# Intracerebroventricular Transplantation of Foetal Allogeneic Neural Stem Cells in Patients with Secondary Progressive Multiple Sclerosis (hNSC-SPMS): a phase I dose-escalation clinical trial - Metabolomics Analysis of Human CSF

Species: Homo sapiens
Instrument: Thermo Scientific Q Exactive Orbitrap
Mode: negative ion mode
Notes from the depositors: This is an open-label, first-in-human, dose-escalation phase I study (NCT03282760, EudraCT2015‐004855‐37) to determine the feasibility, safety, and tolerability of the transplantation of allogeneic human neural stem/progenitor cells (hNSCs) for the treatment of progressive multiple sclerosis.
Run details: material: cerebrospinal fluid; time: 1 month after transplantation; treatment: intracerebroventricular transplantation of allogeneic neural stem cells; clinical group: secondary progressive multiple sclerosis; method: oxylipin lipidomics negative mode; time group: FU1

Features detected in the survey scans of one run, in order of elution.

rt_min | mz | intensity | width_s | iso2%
5.12 | 561.0569 | 5.0e4 | 3 | 27
5.12 | 527.0204 | 4.3e4 | 3 | -
5.12 | 539.0124 | 4.1e4 | 3 | -
5.12 | 448.0477 | 4.0e4 | 2 | -
5.12 | 233.9239 | 3.6e4 | 2 | -
5.12 | 317.0186 | 3.4e4 | 2 | -
5.12 | 641.0157 | 3.2e4 | 3 | 54
5.12 | 342.9596 | 3.1e4 | 2 | -
5.12 | 533.0045 | 3.0e4 | 3 | -
5.12 | 700.9829 | 2.7e4 | 2 | -
5.12 | 471.0247 | 2.7e4 | 3 | -
5.12 | 607.0003 | 2.5e4 | 3 | -
5.12 | 563.0357 | 2.1e4 | 4 | -
5.12 | 320.9770 | 2.0e4 | 2 | -
5.12 | 234.9212 | 2.0e4 | 2 | -
5.12 | 513.0588 | 1.9e4 | 2 | -
5.13 | 671.2677 | 3.1e5 | 3 | 33
5.13 | 629.1254 | 2.7e5 | 4 | 32
5.13 | 635.0372 | 1.6e5 | 3 | 73
5.13 | 645.0658 | 1.3e5 | 3 | 40
5.13 | 240.0636 | 1.0e5 | 4 | -
5.13 | 701.4272 | 6.2e4 | 3 | -
5.13 | 643.1408 | 5.9e4 | 4 | 33
5.13 | 725.3229 | 5.3e4 | 3 | -
5.13 | 589.0698 | 4.0e4 | 3 | -
5.13 | 627.1084 | 3.8e4 | 4 | -
5.13 | 698.2863 | 3.1e4 | 2 | -
5.13 | 701.1654 | 3.0e4 | 2 | -
5.13 | 643.0575 | 3.0e4 | 2 | -
5.13 | 576.9968 | 2.9e4 | 3 | -
5.13 | 691.3982 | 2.7e4 | 3 | -
5.13 | 611.1332 | 2.7e4 | 3 | -
5.13 | 638.1259 | 2.5e4 | 4 | -
5.13 | 525.0418 | 2.4e4 | 7 | -
5.13 | 713.0532 | 2.3e4 | 2 | -
5.13 | 278.9300 | 2.2e4 | 2 | -
5.13 | 773.0224 | 1.9e4 | 2 | -
5.13 | 624.1078 | 1.8e4 | 2 | -
5.13 | 647.1088 | 8.3e4 | 3 | 75
5.13 | 623.1260 | 6.4e4 | 4 | -
